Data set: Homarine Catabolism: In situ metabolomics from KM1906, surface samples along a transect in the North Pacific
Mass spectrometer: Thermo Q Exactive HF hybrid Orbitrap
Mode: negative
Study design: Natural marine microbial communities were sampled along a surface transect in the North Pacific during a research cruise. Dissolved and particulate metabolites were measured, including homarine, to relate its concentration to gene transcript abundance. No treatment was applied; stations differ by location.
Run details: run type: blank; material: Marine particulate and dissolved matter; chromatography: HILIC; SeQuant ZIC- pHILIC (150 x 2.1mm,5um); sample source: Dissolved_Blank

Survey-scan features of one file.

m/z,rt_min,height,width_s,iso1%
209.009,16.30,3.4e5,13,-
61.001,16.31,4.0e5,96,-
136.051,16.33,3.6e5,6,-
145.051,16.33,3.6e5,6,-
61.987,16.35,1.2e6,8,-
116.927,16.38,2.1e6,106,-
61.017,16.39,4.0e5,6,-
61.987,16.42,1.2e6,8,-
106.040,16.50,2.9e6,11,-
107.035,16.50,8.0e5,11,-
109.040,16.52,7.8e5,5,-
109.040,16.61,7.4e5,19,-
61.987,16.66,1.2e6,13,-
115.075,16.66,5.0e5,45,-
116.927,16.75,1.3e6,30,-
61.001,16.77,3.2e5,8,-
61.017,16.80,3.3e5,9,-
101.060,16.88,3.4e5,351,-
80.964,16.89,7.4e5,127,-
141.000,16.89,3.8e5,355,-
210.059,16.91,3.5e5,21,-
61.987,16.92,1.3e6,16,-
132.056,16.92,6.2e5,11,-
106.040,16.94,3.1e6,5,6
83.024,16.94,1.1e6,5,-
109.040,16.94,9.3e5,4,-
107.035,16.94,8.8e5,12,-
91.029,16.94,6.5e5,6,-
68.013,16.94,6.1e5,4,-
145.051,16.94,4.3e5,5,-
92.024,16.94,4.1e5,5,-
65.013,16.94,3.9e5,5,-
82.029,16.94,3.5e5,5,-
136.051,16.94,3.5e5,6,-
148.051,16.94,3.4e5,7,-
61.017,16.96,5.8e5,6,-
131.035,16.96,3.6e5,6,-
61.996,16.97,9.2e5,25,-
211.912,16.97,3.4e5,6,-
90.970,17.00,3.9e5,37,-
115.075,17.05,5.3e5,29,-
61.001,17.06,3.2e5,15,-
96.976,17.24,3.4e5,187,-
106.040,17.27,3.1e6,20,-
65.013,17.27,3.8e5,4,-
116.927,17.36,7.7e5,19,-
61.017,17.39,6.1e5,8,-
100.984,17.42,4.6e5,117,-
61.987,17.44,1.3e6,9,-
61.996,17.47,7.4e5,17,-
61.987,17.53,1.2e6,8,-
162.959,17.53,4.7e5,94,-
109.040,17.60,1.1e6,6,6
83.024,17.60,1.0e6,17,-
91.029,17.60,5.1e5,20,-
68.013,17.60,4.7e5,4,-
134.035,17.60,3.3e5,11,-
76.969,17.66,6.5e5,16,-
145.051,17.66,4.7e5,16,-
109.040,17.67,1.0e6,9,-
136.051,17.67,3.3e5,14,-
106.040,17.70,3.5e6,12,-
118.040,17.70,3.2e5,10,-
96.959,17.74,1.1e6,7,-
61.017,17.77,7.7e5,9,-
61.996,17.78,8.4e5,100,-
116.927,17.78,6.1e5,16,-
500.773,17.78,4.8e5,11,-
238.892,17.81,3.0e7,11,1
118.941,17.81,2.6e6,13,-
260.874,17.81,2.5e6,17,-
158.924,17.81,1.8e6,13,-
316.869,17.81,7.2e5,9,-
78.958,17.81,5.0e5,12,-
394.847,17.81,4.0e5,11,-
96.959,17.83,9.7e5,5,-
282.856,17.83,7.6e5,18,-
478.791,17.83,5.9e5,8,-
271.865,17.83,3.8e5,13,-
522.755,17.84,3.3e5,12,-
101.060,17.87,3.4e5,24,-
135.944,17.89,4.3e5,21,-
106.040,17.95,3.0e6,13,-
61.987,18.01,1.2e6,6,-
61.017,18.01,5.6e5,5,-
106.040,18.06,3.0e6,8,-
61.987,18.11,1.2e6,7,-
61.987,18.20,1.4e6,14,-
122.035,18.23,4.1e5,6,-
90.970,18.26,4.1e5,73,-
61.017,18.31,5.9e5,17,-
318.858,18.33,6.9e5,12,-
131.035,18.33,4.0e5,12,-
211.912,18.33,3.4e5,16,-
130.040,18.33,3.3e5,21,-
61.017,18.34,4.6e5,8,-
83.024,18.37,1.1e6,10,-
132.056,18.37,8.2e5,17,-
107.035,18.45,1.2e6,22,-
132.056,18.45,8.5e5,7,8
